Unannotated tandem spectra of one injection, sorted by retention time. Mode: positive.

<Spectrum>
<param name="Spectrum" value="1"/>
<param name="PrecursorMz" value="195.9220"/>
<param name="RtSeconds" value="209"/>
<mass>69.9503 72.9858 77.0465 80.0662 81.0720 89.9402 94.0717 108.0577 113.9705 115.0618 115.0683 116.9801 120.9515 128.0591 138.9554 139.9616 141.0766 153.0753 156.8661 156.9662 166.0865 179.0916</mass>
<y>54 101 57 50 54 73 145 80 52 115 57 147 362 145 999 59 124 69 57 329 63 61</y>
</Spectrum>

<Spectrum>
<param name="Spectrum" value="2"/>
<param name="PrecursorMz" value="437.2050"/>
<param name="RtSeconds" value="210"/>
<mass>81.0724 83.0926 95.0884 127.0338 135.0511 136.0798 137.0791 144.0930 159.1212 169.9741 174.1033 222.9985 250.1255 250.2625 289.0190 299.2682 303.1252 304.1357 378.8492 381.0746 404.4530 437.1998</mass>
<y>65 94 142 65 55 72 58 60 116 58 111 63 70 58 70 55 89 55 70 60 60 999</y>
</Spectrum>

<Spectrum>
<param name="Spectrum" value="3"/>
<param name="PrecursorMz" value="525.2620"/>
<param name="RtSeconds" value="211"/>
<mass>79.0605 86.1010 91.0580 95.0876 117.0778 129.0746 130.0862 145.1012 155.0909 197.1501 213.0943 241.0806 242.0909 312.2185 314.2051 343.1919 407.2296 407.2887 408.2231 408.2722 421.2473 422.2508</mass>
<y>42 52 67 119 88 108 51 52 116 64 64 47 73 76 64 70 999 46 175 56 427 42</y>
</Spectrum>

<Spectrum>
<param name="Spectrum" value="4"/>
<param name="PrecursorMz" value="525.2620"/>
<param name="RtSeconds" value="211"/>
<mass>91.0639 93.0719 105.0745 117.0685 129.0731 150.0634 151.1163 155.0921 156.0868 169.1049 171.0825 209.0918 213.0931 217.1269 285.1236 348.0717 379.2480 407.2303 408.2415 409.2379 421.2462 422.2533</mass>
<y>48 65 84 30 75 86 31 155 53 47 32 52 141 78 38 39 43 999 330 48 157 33</y>
</Spectrum>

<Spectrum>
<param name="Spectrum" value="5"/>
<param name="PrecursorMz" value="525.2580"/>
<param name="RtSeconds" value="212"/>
<mass>79.0609 91.0569 93.0747 95.0872 105.0726 117.0764 129.0770 141.0808 142.0825 153.0759 155.0911 171.1219 197.0907 211.1613 213.0962 217.1271 241.0847 308.0478 407.2282 408.2303 421.2448 422.2449</mass>
<y>34 127 47 44 84 104 70 30 30 41 54 71 46 38 44 59 95 45 999 445 216 66</y>
</Spectrum>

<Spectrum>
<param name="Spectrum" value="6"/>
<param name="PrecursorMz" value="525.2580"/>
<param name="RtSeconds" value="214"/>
<mass>65.0432 91.0564 95.0546 105.0764 109.1004 117.0739 128.0601 129.0701 129.0908 143.0871 145.0692 156.0913 165.0737 166.0791 217.1283 231.1432 241.0941 250.1285 379.2297 407.2318 408.2352 421.2509</mass>
<y>31 46 34 81 55 31 56 49 43 65 46 48 31 48 137 39 58 34 41 999 230 87</y>
</Spectrum>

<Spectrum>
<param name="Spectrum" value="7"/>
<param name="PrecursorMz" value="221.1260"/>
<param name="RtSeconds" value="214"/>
<mass>56.9461 85.0668 91.0575 95.0920 96.9340 96.9375 96.9449 97.9751 99.0460 102.0471 113.9640 115.0548 120.9661 122.9511 122.9608 125.0609 132.0566 140.9692 147.0955 157.0474 160.1032 203.0836</mass>
<y>230 209 999 155 146 220 513 223 175 196 169 209 169 378 290 702 149 601 175 175 149 236</y>
</Spectrum>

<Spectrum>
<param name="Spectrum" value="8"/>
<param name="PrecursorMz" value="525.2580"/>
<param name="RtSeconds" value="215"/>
<mass>67.0568 91.0580 105.0723 109.1009 119.0491 129.0722 131.0592 133.1119 141.0728 145.1076 151.1155 182.0075 208.1293 213.1024 217.1253 241.0848 328.1866 348.0757 407.2332 408.2292 421.2294 470.7557</mass>
<y>67 78 71 47 33 51 56 49 48 75 54 33 48 53 75 199 32 113 999 393 56 34</y>
</Spectrum>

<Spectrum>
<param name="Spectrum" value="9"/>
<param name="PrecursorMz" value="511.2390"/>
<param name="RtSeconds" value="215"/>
<mass>97.0630 105.0750 117.0760 122.0422 128.0656 129.0737 136.0871 154.0890 155.0938 159.1278 165.0770 166.0848 177.1320 184.1349 213.0983 217.1221 218.1284 241.0936 242.0849 329.1752 407.2328 408.2337</mass>
<y>33 122 28 40 42 43 27 34 34 26 26 43 26 38 44 75 26 94 29 31 999 167</y>
</Spectrum>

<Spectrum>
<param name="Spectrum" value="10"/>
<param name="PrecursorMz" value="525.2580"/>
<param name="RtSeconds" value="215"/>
<mass>85.0387 129.0708 131.0910 143.0915 145.9711 155.0917 165.0834 195.1266 217.1174 217.1416 225.1617 241.0881 348.0822 400.1700 407.2311 407.7836 408.2353 421.0992 421.2589 424.8534 425.8028 484.2664</mass>
<y>47 58 41 43 77 84 44 59 77 42 42 68 60 108 999 59 309 42 58 43 132 60</y>
</Spectrum>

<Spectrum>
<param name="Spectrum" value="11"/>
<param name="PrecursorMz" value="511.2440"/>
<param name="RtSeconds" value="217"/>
<mass>79.0600 105.0722 117.0742 129.0772 131.0237 132.0893 133.0710 133.1051 145.1035 152.1203 153.0743 166.0858 172.1032 183.0863 184.0839 213.0925 217.1247 241.0883 242.0935 407.2330 408.2306 409.2430</mass>
<y>40 63 30 75 43 33 31 55 28 29 76 40 28 57 80 39 134 108 46 999 117 68</y>
</Spectrum>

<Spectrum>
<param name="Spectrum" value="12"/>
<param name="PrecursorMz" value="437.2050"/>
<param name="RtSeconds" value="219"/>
<mass>69.0763 95.0880 105.0768 116.0236 157.1099 175.1488 177.0919 180.1073 184.1217 205.1055 210.0012 239.1526 241.0881 244.1082 248.2072 273.1193 303.1408 304.1321 318.0217 345.8440 409.2473 421.2400</mass>
<y>297 310 526 445 324 364 310 297 324 554 364 418 324 310 310 729 742 445 324 796 337 999</y>
</Spectrum>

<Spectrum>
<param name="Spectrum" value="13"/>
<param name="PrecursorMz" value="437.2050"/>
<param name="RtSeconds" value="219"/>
<mass>88.9597 91.0598 105.0718 119.0810 133.0950 211.0424 259.1060 268.2591 268.2704 273.1127 276.8404 292.0791 303.1185 313.1832 316.8375 351.1562 356.0940 376.0734 381.4437 391.2418 421.2513 437.2086</mass>
<y>53 40 57 64 40 43 43 103 43 43 45 41 41 90 43 50 40 45 40 50 65 999</y>
</Spectrum>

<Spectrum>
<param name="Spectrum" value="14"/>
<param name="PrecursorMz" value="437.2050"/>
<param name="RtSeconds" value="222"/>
<mass>70.0690 71.0829 79.0565 119.0923 125.0611 130.0723 147.0443 163.0808 205.0870 231.1171 233.9531 273.1302 273.1746 286.2662 289.1223 313.1812 313.1960 348.1082 396.2362 397.8267 421.2490 437.2100</mass>
<y>153 148 216 290 177 153 236 226 290 143 177 226 177 172 177 276 162 148 295 276 266 999</y>
</Spectrum>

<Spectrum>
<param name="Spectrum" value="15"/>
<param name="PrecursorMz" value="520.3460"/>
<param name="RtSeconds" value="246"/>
<mass>103.0611 117.0082 124.0838 125.0024 132.0508 136.0741 137.0718 182.1167 248.0989 248.1125 266.1220 266.2048 290.1221 308.1303 326.2283 378.2735 405.2545 419.7456 459.3391 477.3546 502.3289 520.3534</mass>
<y>33 38 39 33 35 32 585 60 37 34 53 43 37 155 43 75 41 39 62 139 37 999</y>
</Spectrum>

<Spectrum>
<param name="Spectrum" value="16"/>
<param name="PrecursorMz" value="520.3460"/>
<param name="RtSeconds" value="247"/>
<mass>81.0754 98.0642 118.0805 120.0870 136.1172 137.0725 138.0784 169.0992 183.0824 194.0469 197.0919 225.0871 246.1332 286.9724 308.1366 406.2683 407.7984 444.8300 446.1579 459.3333 485.1527 520.3492</mass>
<y>37 28 28 30 29 493 90 34 29 46 41 29 45 79 166 39 72 57 31 54 42 999</y>
</Spectrum>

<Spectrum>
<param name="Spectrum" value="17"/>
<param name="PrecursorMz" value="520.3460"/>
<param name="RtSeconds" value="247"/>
<mass>120.9806 137.0773 147.0597 153.0739 161.0105 176.0150 194.0517 218.9435 223.1512 282.9903 308.1318 310.1364 320.0497 346.9156 379.3000 412.2847 424.4189 448.1866 459.3378 477.3440 494.8936 520.3496</mass>
<y>55 269 64 53 127 57 66 100 180 90 213 60 57 53 64 59 64 59 59 62 90 999</y>
</Spectrum>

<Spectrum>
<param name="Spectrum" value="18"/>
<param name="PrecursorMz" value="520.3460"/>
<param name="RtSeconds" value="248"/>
<mass>105.0751 133.1035 137.0771 141.0105 169.1007 173.1379 247.7961 248.1019 278.2563 295.2354 308.1228 315.0277 379.2810 398.9196 406.2687 424.2915 425.8065 427.7685 443.8240 459.3405 467.1528 520.3501</mass>
<y>47 47 399 62 47 55 95 117 50 62 239 50 59 83 53 50 86 49 55 111 44 999</y>
</Spectrum>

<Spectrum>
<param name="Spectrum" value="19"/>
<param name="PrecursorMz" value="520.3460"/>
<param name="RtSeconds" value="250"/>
<mass>137.0721 138.0775 152.1127 195.0488 241.1283 259.1744 291.2070 308.1266 309.1349 327.0421 328.8989 352.2545 367.2320 376.1912 378.2747 402.1772 421.0248 440.3392 457.3900 461.3337 478.3419 520.3449</mass>
<y>583 51 65 89 48 51 58 145 75 56 49 49 66 58 145 46 51 56 51 46 60 999</y>
</Spectrum>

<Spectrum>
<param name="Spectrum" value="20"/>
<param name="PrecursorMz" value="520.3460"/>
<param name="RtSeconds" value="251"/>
<mass>95.0522 128.0635 130.0524 137.0733 143.0688 145.0707 150.0623 166.0489 168.0870 180.0867 180.1009 192.0965 199.9572 290.1284 308.1282 309.1369 338.8196 345.9263 378.2640 458.1781 459.3329 520.3457</mass>
<y>32 32 36 499 36 38 48 45 36 31 37 45 33 31 31 38 49 33 134 40 49 999</y>
</Spectrum>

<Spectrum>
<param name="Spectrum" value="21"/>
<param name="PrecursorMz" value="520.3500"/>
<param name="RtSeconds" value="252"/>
<mass>121.0697 137.0746 140.1100 194.0532 207.0904 262.1158 266.1276 271.0500 308.1271 346.3061 363.1138 367.9945 378.2712 388.2435 393.3335 406.2681 407.2911 407.7968 429.0703 476.0400 505.3656 520.3505</mass>
<y>77 999 68 98 66 66 64 66 124 68 73 64 75 68 145 209 98 66 68 70 75 995</y>
</Spectrum>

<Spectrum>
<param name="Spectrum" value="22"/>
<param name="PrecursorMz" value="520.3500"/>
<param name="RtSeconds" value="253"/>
<mass>79.0960 92.0589 110.0760 137.0748 147.1158 194.0351 210.1559 249.0938 250.8891 264.1491 266.1168 291.8589 328.1912 378.2747 389.0343 406.2667 411.3141 426.8011 446.1095 459.3043 503.3877 520.3500</mass>
<y>61 65 59 721 63 72 106 59 59 61 156 82 72 72 59 235 72 65 130 85 70 999</y>
</Spectrum>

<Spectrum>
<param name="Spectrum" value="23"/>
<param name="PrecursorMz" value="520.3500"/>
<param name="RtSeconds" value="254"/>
<mass>131.0898 137.0735 138.0729 242.2528 248.1106 290.1187 291.1253 292.1237 293.1027 308.1281 309.1307 328.2021 345.7701 351.1974 378.2701 392.0953 406.2744 408.8042 428.8062 432.3532 502.3555 520.3455</mass>
<y>18 214 20 17 32 88 19 25 18 101 26 30 23 27 44 20 20 20 17 17 27 999</y>
</Spectrum>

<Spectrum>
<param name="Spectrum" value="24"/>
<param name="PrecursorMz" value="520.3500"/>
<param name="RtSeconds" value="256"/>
<mass>137.0740 138.0760 147.0572 153.0221 191.0892 194.0477 218.1015 248.1105 266.1217 290.1203 291.1242 307.8756 308.1307 309.1363 378.2737 379.2787 406.2686 407.2673 423.2962 502.3385 520.3495</mass>
<y>384 22 12 8 5 19 6 16 24 51 6 7 132 13 43 6 34 16 7 16 999</y>
</Spectrum>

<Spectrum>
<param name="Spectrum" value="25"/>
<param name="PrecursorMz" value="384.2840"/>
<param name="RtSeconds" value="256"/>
<mass>71.0489 72.0786 84.0474 97.0694 102.0606 106.0612 127.0409 130.0566 137.9640 142.0798 148.0640 167.0868 183.1222 205.9797 209.9973 229.8748 238.1337 258.8994 268.9961 287.8623 288.8737 293.1659</mass>
<y>44 44 999 77 95 70 92 126 47 90 79 54 72 88 44 54 90 46 49 72 105 52</y>
</Spectrum>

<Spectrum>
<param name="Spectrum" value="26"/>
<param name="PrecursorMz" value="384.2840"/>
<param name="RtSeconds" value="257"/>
<mass>67.0511 70.0697 83.0902 84.0487 91.0571 102.0623 103.0632 109.1021 116.0701 124.0211 129.0796 130.0565 148.0625 157.0935 173.1031 188.1236 194.1152 257.1236 269.8416 287.8585 290.8423 291.8424</mass>
<y>83 122 141 999 128 101 68 108 99 77 64 151 110 149 60 62 68 238 93 554 66 97</y>
</Spectrum>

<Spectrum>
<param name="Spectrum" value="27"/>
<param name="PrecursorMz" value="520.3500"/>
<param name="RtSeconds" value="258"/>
<mass>124.0435 137.0737 138.0787 147.0581 152.0360 194.0515 211.0768 248.1061 249.1020 266.1237 290.1198 291.1205 308.1308 309.1346 378.2712 379.2776 406.2661 407.2698 484.3327 502.3337 520.3507</mass>
<y>5 433 28 12 14 8 6 30 13 29 52 10 152 21 43 6 40 6 11 10 999</y>
</Spectrum>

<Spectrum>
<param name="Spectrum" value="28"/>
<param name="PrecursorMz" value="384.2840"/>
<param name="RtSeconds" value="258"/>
<mass>77.0384 77.0456 84.0483 85.0338 91.0583 102.0619 107.0548 107.0931 130.0538 168.0907 169.0081 187.9946 195.1259 205.1430 209.1601 235.0865 244.0954 284.8586 287.8575 288.8583 289.8448 289.8643</mass>
<y>77 75 999 155 166 124 80 99 292 350 75 75 99 77 75 72 77 75 210 110 124 86</y>
</Spectrum>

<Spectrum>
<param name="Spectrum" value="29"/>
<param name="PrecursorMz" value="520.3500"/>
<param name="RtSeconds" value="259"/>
<mass>137.0733 138.0768 152.0338 153.0216 194.0480 248.1093 249.0910 266.1164 290.1211 308.1321 309.1313 378.2722 379.2757 396.6888 406.2643 407.2821 484.3312 520.3495</mass>
<y>392 10 22 5 6 24 12 30 36 117 14 52 11 6 63 8 9 999</y>
</Spectrum>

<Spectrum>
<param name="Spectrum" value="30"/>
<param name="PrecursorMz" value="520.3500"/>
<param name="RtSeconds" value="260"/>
<mass>137.0734 138.0770 147.0578 152.0420 166.0550 179.0871 194.0480 208.1411 248.1068 266.1150 290.1156 291.1247 308.1302 309.1335 322.1436 378.2605 378.2815 406.2629 407.2663 484.3213 502.3665 520.3467</mass>
<y>263 22 6 5 6 7 14 6 14 36 52 8 114 24 8 24 13 77 25 8 14 999</y>
</Spectrum>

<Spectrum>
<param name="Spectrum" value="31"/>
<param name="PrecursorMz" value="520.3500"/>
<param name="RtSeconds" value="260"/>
<mass>137.0737 138.0787 194.0499 248.1093 266.1198 290.1165 290.1347 291.1219 304.1303 308.1313 309.1340 351.2401 378.2747 406.2319 406.2450 406.2716 407.2640 423.2967 425.8013 484.3234 502.3331 520.3500</mass>
<y>540 33 18 26 27 48 13 9 13 94 20 10 76 8 21 52 27 15 8 9 14 999</y>
</Spectrum>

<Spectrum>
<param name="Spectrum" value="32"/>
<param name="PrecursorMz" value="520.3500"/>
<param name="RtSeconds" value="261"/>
<mass>137.0732 138.0748 147.0618 152.0393 194.0472 216.0820 248.1057 249.0925 266.1160 290.1212 308.1317 309.1366 378.2697 379.2710 406.2663 407.2678 425.8015 502.3383 520.3473</mass>
<y>375 24 6 5 10 5 22 6 32 39 73 14 65 11 86 13 7 7 999</y>
</Spectrum>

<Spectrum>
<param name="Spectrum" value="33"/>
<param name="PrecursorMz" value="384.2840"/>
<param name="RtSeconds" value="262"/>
<mass>84.0477 91.0541 93.0766 95.1124 102.0603 113.0652 113.0763 115.0518 121.1022 123.1210 130.0522 148.0694 155.0765 181.1664 195.0780 224.0242 229.8799 230.2736 287.8626 291.8347 324.3466 354.0098</mass>
<y>999 83 52 47 238 52 44 45 81 98 263 128 66 52 47 70 48 48 123 52 45 85</y>
</Spectrum>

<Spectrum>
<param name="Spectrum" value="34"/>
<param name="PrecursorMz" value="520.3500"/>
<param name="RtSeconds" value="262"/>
<mass>137.0732 138.0766 147.0499 152.0366 194.0480 248.1092 249.0932 263.1086 266.1191 290.1209 291.1266 308.1283 378.2703 379.2782 406.2665 407.2692 484.3378 502.3306 520.3463</mass>
<y>343 11 9 5 14 28 13 6 28 42 6 69 51 6 64 20 9 14 999</y>
</Spectrum>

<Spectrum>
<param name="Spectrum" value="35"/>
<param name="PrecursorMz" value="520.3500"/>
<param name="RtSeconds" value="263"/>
<mass>137.0734 138.0755 147.0543 153.0225 194.0336 194.0524 248.1035 249.0919 266.1257 290.1183 291.1234 308.1280 309.1306 310.1265 378.2725 379.2730 380.2828 389.2469 406.2714 407.2701 514.6968 520.3493</mass>
<y>550 49 16 6 8 18 17 31 13 29 14 59 8 11 53 13 9 7 53 12 6 999</y>
</Spectrum>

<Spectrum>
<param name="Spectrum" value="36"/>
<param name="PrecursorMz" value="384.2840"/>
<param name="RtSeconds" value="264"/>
<mass>81.0747 84.0479 85.0326 87.0123 93.0780 102.0591 109.1037 115.0784 120.0740 121.1053 123.1200 126.0709 130.0527 176.0339 189.1093 193.0528 207.9981 230.8706 270.8611 276.9066 287.8560 288.8661</mass>
<y>75 999 100 73 186 180 69 122 82 166 75 69 249 87 91 209 73 131 109 82 304 206</y>
</Spectrum>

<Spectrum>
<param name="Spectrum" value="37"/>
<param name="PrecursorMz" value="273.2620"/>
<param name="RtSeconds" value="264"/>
<mass>71.0908 87.0589 116.0675 125.0969 130.9140 131.0597 131.9168 132.9066 151.8672 158.9630 179.1134 180.9243 202.1601 212.2479 213.2512 229.1132 230.2553 231.2578 231.2701 231.2791 255.2554 256.2510</mass>
<y>64 32 90 46 107 40 129 103 69 40 51 73 83 363 163 48 999 70 34 34 43 57</y>
</Spectrum>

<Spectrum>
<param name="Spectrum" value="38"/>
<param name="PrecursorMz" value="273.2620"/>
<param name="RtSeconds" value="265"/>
<mass>57.0789 71.0870 83.0909 91.0582 98.9700 131.9186 132.8962 134.9023 135.0312 144.0975 148.9285 149.9262 166.8853 173.9130 175.9154 180.9049 212.2418 213.2437 230.2570 231.2720 236.1225 255.2513</mass>
<y>77 141 89 187 77 101 378 77 95 86 172 77 162 101 110 83 506 86 999 113 178 138</y>
</Spectrum>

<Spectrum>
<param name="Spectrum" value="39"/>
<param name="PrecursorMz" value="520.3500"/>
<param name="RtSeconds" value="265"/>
<mass>107.0928 120.0986 137.0733 138.0803 149.1381 170.1237 187.0909 196.0310 215.0939 236.1566 248.1018 266.1086 266.1202 290.1328 308.1230 308.1397 378.2703 406.2677 406.7844 407.8107 444.8197 520.3468</mass>
<y>15 21 415 34 12 14 12 22 15 20 60 14 19 29 46 22 68 53 19 15 12 999</y>
</Spectrum>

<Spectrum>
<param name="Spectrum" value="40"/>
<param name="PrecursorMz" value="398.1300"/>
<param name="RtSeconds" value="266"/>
<mass>98.0106 125.0201 140.9689 168.9715 169.9791 208.9936 209.9968 210.9850 211.0062 223.0068 237.0225 238.0286 250.9308 251.0391 259.0921 276.0543 293.0853 293.1204 294.0927 295.0826 311.0786 311.1013</mass>
<y>71 75 119 113 80 349 493 73 312 453 217 94 67 114 116 110 999 51 171 84 62 56</y>
</Spectrum>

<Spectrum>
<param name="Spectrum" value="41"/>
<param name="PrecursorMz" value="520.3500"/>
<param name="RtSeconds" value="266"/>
<mass>105.0506 120.0548 137.0745 138.0789 214.1589 245.2768 266.1269 290.1202 295.2297 308.1259 333.1139 352.1532 375.0181 378.2687 393.1135 406.2893 407.7893 425.7836 479.3718 484.3123 503.3438 520.3465</mass>
<y>24 25 301 41 24 34 59 66 86 114 41 30 44 66 32 24 45 44 44 25 28 999</y>
</Spectrum>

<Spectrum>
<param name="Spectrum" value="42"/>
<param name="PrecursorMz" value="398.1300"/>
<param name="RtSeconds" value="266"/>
<mass>140.9754 141.9837 158.0953 167.9649 168.9687 169.9763 182.0022 208.9899 209.0028 210.0001 210.9807 211.0067 223.0073 237.0255 238.0290 251.0422 265.0929 293.0855 294.0886 306.1229 334.1050 336.8817</mass>
<y>54 132 48 75 52 136 50 133 104 204 46 65 431 89 89 70 48 999 171 52 52 67</y>
</Spectrum>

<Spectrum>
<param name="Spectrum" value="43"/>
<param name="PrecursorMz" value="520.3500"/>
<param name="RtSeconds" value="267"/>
<mass>70.0676 84.0468 87.1024 116.0351 137.0755 166.0591 181.0747 204.1207 258.0688 274.1027 308.1164 327.8092 338.0510 348.2551 378.2666 390.0828 406.2745 415.3289 425.8060 432.3276 458.3614 502.3197</mass>
<y>90 71 76 150 999 237 84 71 82 87 113 74 161 87 92 124 535 82 105 90 79 166</y>
</Spectrum>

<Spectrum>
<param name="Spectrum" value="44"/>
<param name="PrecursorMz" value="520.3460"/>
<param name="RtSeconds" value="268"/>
<mass>86.0190 111.0847 122.1092 132.0984 137.0725 143.0840 184.0575 196.0857 243.1249 245.0441 248.1121 257.0959 289.9903 308.1254 312.1540 327.2406 422.2313 423.2872 425.8089 427.3161 502.3378 520.3517</mass>
<y>68 68 157 87 603 65 80 72 109 222 208 68 82 205 70 125 70 80 109 84 176 999</y>
</Spectrum>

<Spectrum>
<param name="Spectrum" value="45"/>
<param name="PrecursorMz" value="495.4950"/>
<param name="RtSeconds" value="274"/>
<mass>70.0651 96.0481 102.0853 105.0696 109.1018 131.0973 140.1209 143.0988 153.1049 183.1238 212.2408 215.1095 245.1496 266.2497 267.2673 268.2765 284.2712 285.2738 392.2758 442.7970 491.4449 495.5020</mass>
<y>17 21 16 19 13 14 13 13 14 13 61 16 32 142 19 28 20 24 30 16 13 999</y>
</Spectrum>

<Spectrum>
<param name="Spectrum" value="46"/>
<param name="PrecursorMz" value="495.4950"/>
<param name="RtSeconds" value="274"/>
<mass>94.0704 99.0457 115.0882 118.0780 119.0893 140.1127 177.1431 220.1340 236.2506 248.2492 249.0998 264.2468 266.2540 267.2570 269.2806 284.2635 336.1636 351.3484 352.0184 394.7723 418.8569 495.5012</mass>
<y>17 20 39 17 29 25 18 18 53 24 18 27 105 53 19 76 18 22 19 24 19 999</y>
</Spectrum>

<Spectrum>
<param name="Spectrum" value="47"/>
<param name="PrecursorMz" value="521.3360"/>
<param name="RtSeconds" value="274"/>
<mass>86.0986 102.0564 105.0677 105.0786 138.0967 153.0719 189.0565 200.1667 252.0847 256.2228 308.1234 362.3319 376.1289 377.1129 389.2560 407.7897 432.3466 459.3531 461.3291 477.3519 478.3491 521.3398</mass>
<y>180 88 93 186 915 119 88 92 92 132 112 149 95 88 115 95 122 404 139 723 224 999</y>
</Spectrum>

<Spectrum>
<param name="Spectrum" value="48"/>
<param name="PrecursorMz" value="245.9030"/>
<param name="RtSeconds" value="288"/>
<mass>77.0370 107.0696 107.1112 124.0891 124.1210 130.9147 132.0878 132.9103 138.9660 147.9042 147.9156 148.0931 149.9115 150.9205 167.9205 175.1455 185.9343 191.0042</mass>
<y>168 125 115 999 70 65 65 55 68 55 55 58 55 120 156 168 63 75</y>
</Spectrum>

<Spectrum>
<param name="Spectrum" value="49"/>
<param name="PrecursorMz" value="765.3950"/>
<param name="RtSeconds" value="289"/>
<mass>107.0864 145.1048 199.1139 224.1577 237.1388 250.1335 285.2354 301.0643 303.0759 304.0801 306.0898 386.0870 441.3074 441.3391 442.3262 443.3342 472.2502 485.3109 486.3165 521.3225 618.2914 747.4045</mass>
<y>53 71 40 43 74 84 90 50 999 66 42 147 125 40 39 165 41 370 138 46 140 40</y>
</Spectrum>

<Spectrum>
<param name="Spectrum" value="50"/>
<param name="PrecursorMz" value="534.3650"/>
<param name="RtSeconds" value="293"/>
<mass>137.0732 138.0763 139.0453 152.0369 192.0834 194.0504 248.1012 249.1021 266.1211 290.1176 308.1281 309.1375 383.3656 392.2839 420.2805 421.2868 458.8029 462.3063 498.2064 498.3452 516.3235 534.3636</mass>
<y>215 16 15 14 5 10 23 5 7 34 122 16 6 18 38 10 12 6 9 7 26 999</y>
</Spectrum>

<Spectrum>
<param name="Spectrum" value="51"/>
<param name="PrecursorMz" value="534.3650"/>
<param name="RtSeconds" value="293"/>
<mass>137.0733 138.0762 147.0578 152.0330 152.1093 194.0476 230.0965 248.1117 249.1032 266.1227 290.1175 291.1222 308.1306 309.1354 354.9180 392.2879 420.2872 421.2874 437.3064 456.8228 516.3466 534.3647</mass>
<y>309 35 31 20 7 9 8 20 8 23 42 7 139 19 8 36 44 11 13 6 10 999</y>
</Spectrum>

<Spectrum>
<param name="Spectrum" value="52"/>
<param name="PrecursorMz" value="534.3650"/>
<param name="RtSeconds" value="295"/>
<mass>137.0734 138.0745 152.0310 152.1115 194.0489 211.0837 248.1015 248.1167 249.0974 266.1172 290.1191 291.1215 301.6808 308.1292 309.1341 392.2885 393.2914 420.2766 421.2836 498.3460 516.3511 534.3636</mass>
<y>186 10 6 13 11 7 8 6 16 24 31 7 9 126 20 40 7 40 7 5 8 999</y>
</Spectrum>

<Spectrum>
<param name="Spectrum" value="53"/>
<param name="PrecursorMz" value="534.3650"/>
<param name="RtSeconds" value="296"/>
<mass>137.0733 138.0776 147.0602 248.1156 249.0872 266.1222 290.1187 291.1200 308.1313 309.1354 392.2934 392.4456 393.2917 420.2894 438.2961 456.7935 476.8351 477.8087 498.3310 499.3457 532.4178 534.3654</mass>
<y>393 12 13 9 10 15 39 14 141 20 27 9 19 17 10 9 10 8 13 10 13 999</y>
</Spectrum>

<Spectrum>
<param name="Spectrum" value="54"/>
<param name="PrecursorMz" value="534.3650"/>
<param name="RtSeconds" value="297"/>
<mass>137.0735 138.0779 140.0880 147.0579 194.0521 266.1151 290.1183 291.1215 308.1291 309.1355 310.9920 334.2786 392.2854 420.2721 420.2934 422.2888 426.3215 437.3069 475.8058 516.3810 518.3541 534.3645</mass>
<y>433 15 18 15 11 8 28 11 133 16 12 9 38 30 14 8 9 8 8 10 10 999</y>
</Spectrum>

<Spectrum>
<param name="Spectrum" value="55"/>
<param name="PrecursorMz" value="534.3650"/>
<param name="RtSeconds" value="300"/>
<mass>137.0737 138.0780 147.0601 194.0528 248.1087 249.0992 266.1158 290.1199 308.1303 309.1374 392.2884 393.2924 420.2840 421.2867 422.2865 498.3453 516.3508 534.3664</mass>
<y>460 22 8 8 19 8 20 46 120 7 51 5 47 12 6 8 7 999</y>
</Spectrum>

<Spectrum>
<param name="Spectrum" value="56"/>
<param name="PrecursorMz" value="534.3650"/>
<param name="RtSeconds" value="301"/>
<mass>137.0736 138.0783 152.0383 194.0492 248.1103 249.0896 266.1007 266.1182 290.1186 308.1295 309.1328 392.2863 393.2968 420.2789 421.2830 516.3541 534.3631</mass>
<y>259 15 7 9 13 6 6 20 24 112 11 41 8 48 11 8 999</y>
</Spectrum>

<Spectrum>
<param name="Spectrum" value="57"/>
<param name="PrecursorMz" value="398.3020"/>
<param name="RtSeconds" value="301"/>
<mass>81.0793 84.0481 85.0320 95.0190 101.0684 102.0614 103.0582 120.0730 121.1070 130.0753 139.1172 149.0317 151.0562 165.0905 208.9921 225.1738 272.0809 280.8637 296.3029 310.1265 318.8812 381.1707</mass>
<y>100 999 86 138 79 517 76 145 86 86 96 86 493 86 186 107 79 90 93 114 114 96</y>
</Spectrum>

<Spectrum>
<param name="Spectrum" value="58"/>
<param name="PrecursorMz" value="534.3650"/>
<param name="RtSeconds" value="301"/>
<mass>124.0398 125.0245 137.0742 138.0780 147.0636 194.0445 201.0932 218.1003 248.1075 266.1227 290.1231 290.1444 308.1306 309.1334 311.1279 392.2817 420.2815 421.2801 437.3137 516.3566 534.3659</mass>
<y>6 12 324 22 7 7 8 7 13 8 51 7 103 10 5 51 34 18 6 7 999</y>
</Spectrum>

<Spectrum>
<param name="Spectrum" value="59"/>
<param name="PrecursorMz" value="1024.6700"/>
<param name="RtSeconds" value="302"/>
<mass>86.1002 199.1871 201.1322 227.1860 229.1243 294.2178 322.2165 340.2209 342.2148 395.2799 435.3016 441.2775 453.3085 471.3215 508.3577 509.3417 510.3646 567.4069 584.4048 685.4709 866.5879 1024.6842</mass>
<y>348 552 382 999 631 251 339 595 597 273 267 800 707 671 452 350 324 322 603 524 337 296</y>
</Spectrum>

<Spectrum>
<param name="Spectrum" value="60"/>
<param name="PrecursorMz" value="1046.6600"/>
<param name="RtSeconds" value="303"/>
<mass>391.2748 498.3318 535.3716 594.3646 598.3917 707.4409 708.4425 717.4318 730.5060 731.4906 778.9763 802.4576 808.5608 820.5101 821.5078 904.6296 933.5344 933.5796 933.7969 934.5620 934.6046 1046.6595</mass>
<y>10 20 14 34 19 38 18 11 15 39 10 41 22 35 14 29 17 29 17 17 22 999</y>
</Spectrum>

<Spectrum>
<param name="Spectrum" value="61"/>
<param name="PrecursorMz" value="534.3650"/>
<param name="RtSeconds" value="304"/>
<mass>137.0735 138.0773 147.0558 194.0498 224.9801 227.1144 229.2069 249.0913 266.1249 290.1210 291.1469 308.1335 309.1407 392.2847 393.3117 420.2841 421.2801 457.8084 474.8206 476.8158 516.3496 534.3658</mass>
<y>490 20 7 21 15 9 14 9 11 36 7 55 7 49 6 39 8 8 12 8 11 999</y>
</Spectrum>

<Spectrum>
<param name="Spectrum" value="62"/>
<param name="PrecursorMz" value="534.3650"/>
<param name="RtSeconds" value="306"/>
<mass>124.0335 137.0741 138.0740 147.0600 152.0388 194.0462 248.1014 248.1238 290.1204 308.1310 392.2854 393.2390 420.2859 421.2908 437.3111 456.8065 474.8051 474.8277 476.8152 499.3693 517.3403 534.3659</mass>
<y>12 495 17 15 15 18 13 8 65 85 44 8 60 20 9 11 9 21 9 8 11 999</y>
</Spectrum>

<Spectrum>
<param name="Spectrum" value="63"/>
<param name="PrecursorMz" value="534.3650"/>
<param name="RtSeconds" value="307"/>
<mass>137.0734 138.0746 147.0532 211.1220 248.1081 252.8691 266.1230 267.1212 290.1217 291.1193 308.1298 309.1275 337.3868 372.7738 392.2881 420.2879 421.2854 435.8033 437.3111 456.8098 458.8282 534.3655</mass>
<y>633 14 15 23 20 12 36 30 60 25 73 13 29 15 13 53 16 13 12 21 17 999</y>
</Spectrum>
